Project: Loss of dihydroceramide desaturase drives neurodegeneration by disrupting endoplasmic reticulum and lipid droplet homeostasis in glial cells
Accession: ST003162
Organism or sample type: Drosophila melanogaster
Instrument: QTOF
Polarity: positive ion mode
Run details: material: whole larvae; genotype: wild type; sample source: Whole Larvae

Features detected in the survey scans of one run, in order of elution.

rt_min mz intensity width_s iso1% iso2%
15.99 1516.058 2.6e3 8 81 -
15.99 1149.289 2.1e3 8 122 -
15.99 1152.299 1.9e3 8 - -
15.99 98.984 1.5e3 4 - -
16.00 930.499 5.2e3 11 54 -
16.00 1154.303 3.3e3 8 134 -
16.00 1143.306 3.1e3 8 148 -
16.00 1188.797 2.6e3 9 - -
16.00 1529.072 2.0e3 8 64 -
16.00 1162.796 1.8e3 10 115 -
16.00 786.024 1.8e3 9 - -
16.00 1219.782 1.9e3 8 77 -
16.00 1129.299 1.5e3 8 - -
16.00 786.573 1.5e3 12 - -
16.01 862.657 2.2e3 11 - -
16.01 801.531 1.6e3 11 - -
16.01 772.579 1.3e3 4 - -
16.02 852.503 2.4e3 11 - -
16.02 853.507 2.2e3 11 65 -
16.02 776.590 2.0e3 11 - -
16.02 815.499 1.7e3 3 - -
16.03 890.510 6.3e3 4 - -
16.03 874.487 2.3e3 11 54 -
16.03 274.274 2.0e3 6 - -
16.03 942.525 1.6e3 3 - -
16.03 936.502 1.5e3 3 76 -
16.04 522.597 9.9e3 9 41 -
16.04 1133.318 6.0e3 3 145 -
16.04 523.376 5.6e3 3 38 -
16.04 257.211 5.3e3 4 18 -
16.04 285.243 4.5e3 6 22 -
16.04 135.084 2.1e3 6 - -
16.04 138.091 1.8e3 7 - -
16.04 855.489 1.4e3 3 - -
16.04 1499.086 1.4e3 3 164 -
16.04 575.389 1.4e3 2 - -
16.05 991.814 2.9e3 2 68 -
16.05 485.420 2.5e3 5 27 -
16.05 339.345 1.9e3 6 - -
16.05 841.516 1.4e3 4 - -
16.05 1512.096 7.2e3 4 87 63
16.05 757.054 5.9e3 5 21 -
16.05 859.529 2.9e3 5 53 25
16.05 139.123 1.8e3 9 - -
16.05 118.123 1.7e3 3 - -
16.06 837.548 4.6e3 7 - -
16.06 854.574 3.9e3 7 - -
16.06 917.528 2.2e3 5 - -
16.06 1512.599 2.1e3 2 73 -
16.06 864.509 1.7e3 5 - -
16.06 403.233 1.7e3 7 - -
16.06 578.478 1.6e3 4 - -
16.06 85.910 1.5e3 6 - -
16.06 1175.804 1.3e3 3 97 -
16.07 1146.325 9.4e3 3 122 -
16.07 838.514 5.5e3 5 - -
16.07 1135.329 2.3e3 5 98 -
16.07 878.520 2.2e3 16 - -
16.07 131.163 1.8e3 7 - -
16.08 1525.103 2.2e3 7 185 -
16.08 1169.322 1.8e3 3 96 -
16.08 1189.814 1.8e3 14 - -
16.09 1514.608 3.8e3 5 128 -
16.09 855.579 1.9e3 5 - -
16.09 1247.813 1.5e3 12 - -
16.10 803.550 1.4e3 14 - -
16.11 1527.116 7.8e3 12 177 -
16.11 125.000 1.6e3 7 - -
16.12 1148.339 6.8e3 12 - -
16.12 542.442 4.8e3 7 41 -
16.12 1567.593 1.8e3 13 122 -
16.12 1536.104 1.6e3 13 - -
16.13 1161.340 5.1e3 13 - -
16.13 1183.832 2.6e3 14 - -
16.13 1570.098 1.7e3 13 - -
16.13 1546.600 1.6e3 3 - -
16.14 722.560 3.8e3 11 - -
16.14 1572.606 2.3e3 11 95 -
16.14 1161.840 2.0e3 13 - -
16.14 1156.323 2.0e3 13 137 -
16.15 1148.841 9.1e3 12 92 -
16.15 777.544 3.7e3 13 96 -
16.15 1535.604 1.7e3 8 - -
16.15 1606.096 1.6e3 13 101 -
16.15 826.543 2.6e3 15 - -
16.15 1227.318 1.4e3 13 - -
16.16 1193.828 4.0e3 13 75 -
16.16 1188.312 2.1e3 14 - -
16.16 812.040 1.8e3 13 - -
16.17 728.522 8.0e3 7 46 -
16.17 664.491 5.6e3 7 38 -
16.17 956.514 4.5e3 15 52 -
16.17 842.521 2.2e3 16 - -
16.17 1184.333 1.8e3 11 - -
16.17 1569.095 1.7e3 12 101 -
16.17 1258.304 1.5e3 3 112 -
16.18 771.570 2.7e3 14 - -
16.18 1189.314 2.7e3 14 78 68
16.18 1190.819 2.2e3 14 82 -
16.18 978.496 2.1e3 16 - -
